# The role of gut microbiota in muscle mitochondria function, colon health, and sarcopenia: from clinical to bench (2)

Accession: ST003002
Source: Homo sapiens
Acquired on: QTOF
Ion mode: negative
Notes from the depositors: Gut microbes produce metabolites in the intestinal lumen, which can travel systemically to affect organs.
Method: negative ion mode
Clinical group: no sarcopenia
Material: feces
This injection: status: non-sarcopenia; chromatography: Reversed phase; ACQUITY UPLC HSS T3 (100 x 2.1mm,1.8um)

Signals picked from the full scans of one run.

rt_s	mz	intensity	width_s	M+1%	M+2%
334	198.907	7.9e2	58	-	-
334	366.101	7.1e2	4	-	-
335	123.045	9.7e2	3	-	-
335	83.014	3.9e2	2	-	-
335	218.005	2.8e2	4	-	-
336	371.043	9.1e2	4	-	-
336	179.035	8.9e2	3	-	-
336	358.053	7.3e2	3	-	-
336	309.053	6.0e2	3	-	-
336	672.023	5.8e2	2	-	-
336	119.947	5.7e2	55	-	-
336	331.035	5.7e2	4	-	-
336	355.078	5.7e2	3	-	-
336	125.025	4.5e2	2	-	-
336	189.056	3.7e2	2	-	-
336	431.922	3.5e2	2	-	-
336	399.937	7.4e2	4	-	-
336	119.050	5.9e2	4	-	-
336	81.035	5.5e2	3	-	-
336	287.055	5.2e2	3	-	-
336	393.025	5.0e2	2	-	-
336	493.928	4.9e2	3	-	-
336	118.919	3.9e2	16	-	-
337	162.807	3.3e2	3	-	-
337	178.998	2.9e2	3	-	-
337	353.033	4.3e2	9	-	-
338	385.176	7.1e2	3	-	-
338	412.196	7.0e2	3	-	-
338	194.956	4.6e2	51	-	-
338	158.847	4.0e2	5	-	-
338	217.850	3.4e2	2	-	-
338	188.137	2.9e2	4	-	-
338	369.173	8.0e2	4	-	-
338	392.992	4.3e2	10	-	-
338	313.035	3.0e2	3	-	-
338	201.149	2.9e2	11	-	-
339	345.227	9.1e2	3	-	-
339	396.986	3.7e2	2	-	-
339	138.019	2.8e2	5	-	-
339	731.384	6.5e2	2	-	-
339	403.268	4.1e2	5	-	-
339	413.199	3.6e2	3	-	-
340	390.212	5.6e2	2	-	-
340	363.194	4.6e2	2	-	-
340	520.908	2.7e2	7	-	-
340	491.894	6.7e2	6	-	-
340	553.335	5.3e2	2	-	-
340	78.959	2.8e2	5	-	-
341	423.275	2.8e2	3	-	-
341	354.023	1.0e3	4	-	-
341	413.917	3.0e2	3	-	-
341	317.114	2.7e2	4	-	-
342	351.048	7.2e2	4	-	-
342	327.003	6.0e2	4	-	-
342	272.128	5.9e2	4	-	-
342	388.994	5.1e2	5	-	-
342	411.920	4.9e2	8	-	-
342	434.883	4.1e2	8	-	-
342	136.891	4.0e2	4	-	-
342	489.897	9.0e2	6	-	-
342	427.033	3.9e2	5	-	-
343	127.113	8.4e2	39	-	-
343	487.236	6.7e2	5	-	-
343	456.904	5.2e2	8	-	-
343	427.891	4.5e2	7	-	-
343	435.878	3.5e2	4	-	-
343	149.025	3.5e2	6	-	-
344	153.868	3.0e2	4	-	-
344	283.024	5.8e2	16	-	-
344	218.079	4.6e2	2	-	-
345	612.385	8.1e2	2	-	-
345	364.940	6.1e2	6	-	-
345	160.110	4.9e2	2	-	-
345	220.094	4.4e2	2	-	-
345	544.199	3.5e2	3	-	-
345	489.282	7.7e2	4	-	-
345	505.248	6.3e2	3	-	-
345	532.144	5.0e2	2	-	-
345	550.186	3.0e2	3	-	-
346	568.120	8.2e2	3	-	-
346	570.118	7.5e2	3	-	-
346	445.190	7.1e2	3	-	-
346	503.266	5.4e2	3	-	-
346	837.546	5.1e2	2	-	-
346	571.216	3.5e2	2	-	-
346	565.269	3.1e2	3	-	-
347	229.144	3.0e2	6	-	-
347	877.440	4.0e2	2	-	-
348	553.336	8.0e2	3	-	-
348	632.326	7.4e2	3	-	-
348	426.231	6.1e2	2	-	-
349	227.129	3.3e2	15	-	-
349	211.000	2.8e2	5	-	-
349	522.306	1.1e3	3	-	-
349	566.104	7.8e2	3	-	-
349	568.102	7.1e2	3	-	-
349	501.251	5.1e2	4	-	-
349	444.244	3.8e2	2	-	-
350	463.222	6.2e2	4	-	-
350	487.266	6.0e2	5	-	-
